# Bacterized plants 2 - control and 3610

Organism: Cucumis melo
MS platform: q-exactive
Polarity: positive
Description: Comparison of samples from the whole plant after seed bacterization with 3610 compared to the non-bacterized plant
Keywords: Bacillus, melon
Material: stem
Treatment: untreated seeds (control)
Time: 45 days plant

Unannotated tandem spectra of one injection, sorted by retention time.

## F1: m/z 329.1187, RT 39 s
122.009	100.0
180.088	27.6
88.022	21.4
85.029	2.5

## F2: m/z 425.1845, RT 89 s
425.180	100.0
107.049	28.0
157.047	20.0
185.042	5.3
309.094	2.5
319.101	2.5
129.032	1.5
363.142	0.8

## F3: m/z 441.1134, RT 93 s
441.111	100.0
149.075	27.0
216.070	14.7
103.141	6.9
167.869	5.9

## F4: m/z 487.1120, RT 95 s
107.049	100.0
219.018	58.0
277.022	49.8
383.065	45.2
295.033	44.8
237.028	30.2
193.002	23.1
189.007	7.4
174.991	5.2
84.960	5.1
201.008	5.0
217.004	4.4
441.102	4.2
170.997	4.2
178.987	4.1
326.673	4.0
250.939	3.8
330.201	3.5

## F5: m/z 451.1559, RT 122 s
451.155	100.0
121.065	30.6
122.068	25.8
137.060	14.7
263.138	12.0
328.687	7.4
287.064	5.8

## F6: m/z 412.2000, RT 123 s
137.060	100.0
163.076	88.1
175.075	77.4
235.097	74.2
121.028	39.1
179.071	29.4
189.091	21.3
205.086	18.7
131.049	18.2
157.065	16.0
209.081	14.2
191.070	14.2
311.126	12.5
232.171	7.6
217.085	7.4
323.128	6.7
185.059	6.4
145.049	5.8

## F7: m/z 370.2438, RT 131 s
163.133	100.0
107.070	29.2
89.060	19.2
370.245	15.1
101.096	7.0

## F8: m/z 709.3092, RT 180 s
520.208	100.0
367.130	44.0
552.234	32.7
339.134	23.1
355.129	16.2
627.245	13.9
488.180	13.4
492.214	8.7
354.121	6.8
166.086	6.5
335.103	6.3
285.124	5.7
325.119	5.4
474.164	5.3
138.091	2.8
204.066	2.8
303.133	2.7
538.217	2.5

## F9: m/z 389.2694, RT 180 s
204.066	100.0
172.039	24.2
83.049	19.0
357.145	16.3
167.070	12.9
219.139	10.3
237.148	9.3
179.143	8.7
161.096	6.9
177.128	4.3
353.249	4.3
161.132	2.3
159.117	2.3
371.259	2.3
175.076	2.2
137.095	2.1

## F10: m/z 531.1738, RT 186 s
485.170	100.0
353.127	60.1
291.038	42.6
249.028	35.4
219.017	23.5
231.018	21.8
98.975	18.7
237.184	16.7
237.028	10.3
170.997	9.9
251.095	9.6
158.996	9.1
177.008	6.3
189.007	5.2
80.048	4.2

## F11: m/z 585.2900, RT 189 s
585.292	100.0
363.090	91.3
365.106	48.9
245.063	4.1
75.963	2.2

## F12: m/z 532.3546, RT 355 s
375.172	100.0
431.234	45.2
319.110	38.2
532.354	24.7
487.295	24.1
263.047	19.2
132.122	3.0
121.101	2.9
135.099	2.9
